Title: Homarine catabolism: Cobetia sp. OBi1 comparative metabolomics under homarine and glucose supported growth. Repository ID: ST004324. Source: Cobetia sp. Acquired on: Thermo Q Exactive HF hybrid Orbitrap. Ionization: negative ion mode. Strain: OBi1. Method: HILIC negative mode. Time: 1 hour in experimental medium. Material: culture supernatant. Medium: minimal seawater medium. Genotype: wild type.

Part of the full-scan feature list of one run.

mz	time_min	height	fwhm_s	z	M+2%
88.987	13.83	3.5e6	13	1	-
138.970	13.91	3.6e6	11	1	5
80.964	13.95	1.2e6	44	-	-
216.909	13.95	9.9e5	24	-	-
194.927	14.02	1.7e7	11	-	-
61.995	14.02	1.1e7	1023	-	-
61.987	14.02	3.1e6	14	-	-
97.958	14.02	6.7e5	11	-	-
174.937	14.02	6.2e5	15	-	-
96.959	14.04	8.4e7	12	1	5
107.035	14.06	3.0e6	8	-	-
83.024	14.06	2.9e6	7	-	-
145.051	14.06	1.7e6	7	-	-
65.013	14.06	1.7e6	4	-	-
91.029	14.06	1.6e6	8	-	-
196.923	14.06	1.5e6	11	-	-
132.056	14.06	1.4e6	12	-	-
68.013	14.06	1.1e6	4	-	-
66.009	14.06	1.0e6	6	-	-
92.024	14.06	1.0e6	7	-	-
136.051	14.06	1.0e6	7	-	-
148.051	14.06	8.8e5	7	-	-
131.036	14.06	8.1e5	6	-	-
120.056	14.06	7.0e5	7	-	-
105.045	14.06	7.0e5	7	-	-
122.035	14.06	6.9e5	7	-	-
163.062	14.06	6.7e5	7	-	-
82.029	14.06	6.7e5	7	-	-
81.045	14.06	6.3e5	8	-	-
134.035	14.06	6.3e5	8	-	-
95.024	14.06	6.0e5	7	-	-
123.056	14.06	5.9e5	7	-	-
150.067	14.06	5.8e5	9	-	-
121.051	14.06	5.3e5	8	-	-
107.024	14.06	5.2e5	9	-	-
157.051	14.06	5.1e5	11	-	-
110.035	14.06	4.9e5	7	-	-
65.997	14.06	4.9e5	5	-	-
133.051	14.06	4.8e5	7	-	-
171.067	14.06	4.5e5	14	-	-
111.055	14.06	4.5e5	13	-	-
62.996	14.09	9.1e6	1025	-	-
118.941	14.15	7.1e5	39	-	-
61.987	14.23	7.1e6	9	-	-
116.928	14.23	8.7e5	43	-	-
122.035	14.28	4.9e5	11	-	-
172.957	14.36	6.0e5	82	-	-
90.970	14.49	6.7e5	70	-	-
145.051	14.54	8.8e5	4	1	-
65.013	14.54	6.4e5	5	-	-
92.024	14.54	5.4e5	10	-	-
136.051	14.54	4.7e5	5	-	-
83.024	14.62	9.7e5	9	-	-
83.024	14.74	1.3e6	8	-	-
156.012	14.87	1.9e7	696	1	-
80.964	14.87	1.4e6	80	-	-
107.035	14.95	2.0e6	6	-	-
83.024	14.95	1.5e6	9	-	-
132.056	14.95	1.4e6	40	-	-
145.051	14.95	1.2e6	22	1	5
61.996	14.95	7.0e5	16	-	-
148.051	14.95	6.9e5	22	-	-
131.036	14.95	5.9e5	18	-	-
136.051	14.95	5.9e5	16	-	-
134.035	14.95	5.4e5	22	-	-
122.035	14.95	5.0e5	18	-	-
68.013	14.95	4.7e5	11	-	-
121.051	14.95	4.7e5	40	-	-
91.029	14.97	1.1e6	14	-	-
61.987	14.98	2.9e6	18	-	-
107.035	15.16	2.5e6	4	-	-
157.051	15.16	4.8e5	19	-	-
61.996	15.29	6.7e5	11	-	-
107.035	15.33	1.7e6	14	-	-
137.940	15.37	7.7e5	127	-	-
116.928	15.40	6.4e5	53	-	-
61.987	15.45	2.7e6	45	-	-
65.013	15.47	7.2e5	7	-	-
90.970	15.50	7.3e5	54	-	-
107.035	15.67	9.5e5	5	-	-
116.928	15.77	9.1e5	22	-	-
83.024	15.80	1.1e6	9	-	-
83.024	15.85	1.3e6	6	-	-
80.964	15.88	1.2e6	35	-	-
94.992	15.93	5.8e5	76	-	-
96.959	15.94	4.8e5	154	-	-
116.928	16.04	7.4e5	7	-	-
61.987	16.10	2.7e6	11	-	-
65.013	16.10	1.0e6	6	-	-
92.024	16.10	6.6e5	6	-	-
136.051	16.10	6.5e5	6	-	-
82.029	16.10	5.9e5	6	-	-
122.035	16.10	5.6e5	6	-	-
66.009	16.10	5.4e5	6	-	-
134.035	16.10	5.3e5	6	-	-
91.029	16.12	9.0e5	27	1	-
145.051	16.12	8.2e5	6	1	-
68.013	16.12	7.5e5	6	-	-
116.928	16.13	7.0e5	61	-	-
61.996	16.13	6.8e5	5	-	-
61.987	16.22	2.4e6	6	-	-
80.964	16.22	9.0e5	8	-	-
61.987	16.33	2.6e6	20	-	-
90.970	16.33	7.9e5	45	-	-
83.024	16.58	1.9e6	30	1	-
92.024	16.58	5.6e5	8	-	-
107.036	16.61	1.1e6	7	-	-
61.987	16.64	2.7e6	17	-	-
80.964	16.85	1.2e6	123	-	-
132.056	16.87	1.3e6	7	-	-
122.035	16.87	4.5e5	12	-	-
90.970	16.88	7.9e5	20	-	-
135.944	16.94	2.7e6	191	-	-
137.940	16.94	1.1e6	77	-	-
61.996	16.94	6.7e5	9	-	-
91.029	16.98	1.0e6	13	1	-
132.056	16.99	1.6e6	6	-	-
145.051	16.99	1.0e6	11	-	-
131.036	16.99	7.1e5	11	-	-
120.056	16.99	6.3e5	11	-	-
105.045	16.99	6.0e5	12	-	-
121.051	16.99	5.9e5	11	-	-
134.035	16.99	5.8e5	11	-	-
157.051	16.99	5.4e5	11	-	-
94.992	17.01	7.8e5	68	-	-
137.940	17.02	1.1e6	28	-	-
90.970	17.02	8.5e5	15	-	-
61.987	17.20	2.5e6	23	-	-
90.970	17.21	9.0e5	11	-	-
94.992	17.32	7.2e5	9	-	-
122.035	17.32	5.2e5	9	-	-
82.029	17.56	7.5e5	5	-	-
61.987	17.67	2.4e6	17	-	-
61.996	17.67	7.1e5	16	-	-
204.989	17.69	4.6e5	15	-	-
94.992	17.72	8.5e5	6	-	-
107.035	17.76	4.2e6	19	1	-
83.024	17.76	2.5e6	52	-	-
132.056	17.76	2.0e6	13	-	-
91.029	17.76	1.9e6	26	-	-
145.051	17.76	1.9e6	11	-	-
131.036	17.76	1.4e6	5	-	-
122.035	17.76	1.2e6	6	-	-
120.056	17.76	1.1e6	20	-	-
134.035	17.76	1.0e6	5	1	-
121.051	17.76	9.5e5	7	-	-
105.045	17.76	9.1e5	19	-	-
157.051	17.76	8.2e5	7	-	-
90.009	17.76	7.6e5	4	-	-
66.009	17.76	7.5e5	11	-	-
175.062	17.76	7.1e5	4	-	-
133.051	17.76	7.1e5	7	-	-
107.043	17.76	6.3e5	20	-	-
93.008	17.76	6.0e5	4	-	-
95.024	17.76	5.9e5	20	-	-
110.035	17.76	5.6e5	20	-	-
186.078	17.76	5.5e5	8	-	-
147.067	17.76	5.3e5	8	-	-
149.046	17.76	4.7e5	15	-	-
108.019	17.76	4.6e5	15	-	-
90.970	17.82	9.4e5	31	-	-
61.987	17.83	2.6e6	40	-	-
107.036	17.85	1.2e6	8	-	-
90.970	17.93	9.1e5	14	-	-
90.970	18.12	9.2e5	14	-	-
94.992	18.19	8.8e5	32	-	-
61.996	18.23	7.1e5	10	-	-
66.009	18.33	5.8e5	6	-	-
94.992	18.36	8.3e5	5	-	-
94.992	18.44	8.2e5	7	-	-
80.964	18.47	1.3e6	51	-	-
66.009	18.47	6.9e5	7	-	-
132.056	18.55	1.7e6	16	-	-
91.029	18.55	1.7e6	21	-	-
90.009	18.55	5.2e5	7	-	-
61.987	18.58	2.5e6	27	-	-
66.009	18.60	6.4e5	7	-	-
94.992	18.65	9.0e5	17	-	-
86.024	18.69	5.0e5	80	-	-
132.056	18.74	2.2e6	8	-	-
145.051	18.74	2.2e6	6	1	-
91.029	18.74	2.1e6	150	-	-
131.036	18.74	1.4e6	6	1	21
136.051	18.74	1.4e6	7	-	-
92.024	18.74	1.3e6	8	-	-
122.035	18.74	1.1e6	8	-	-
120.056	18.74	1.1e6	8	-	-
134.035	18.74	1.1e6	7	1	-
105.045	18.74	1.0e6	7	-	-
82.029	18.74	1.0e6	8	-	-
66.009	18.74	9.4e5	6	-	-
121.051	18.74	9.3e5	7	-	-
157.051	18.74	9.1e5	6	-	-
133.051	18.74	8.7e5	6	-	-
81.045	18.74	7.5e5	57	-	-
90.009	18.74	7.4e5	5	-	-
107.024	18.74	6.9e5	8	-	-
159.067	18.74	6.9e5	6	-	-
123.055	18.74	6.8e5	35	-	-
124.051	18.74	6.6e5	8	-	-
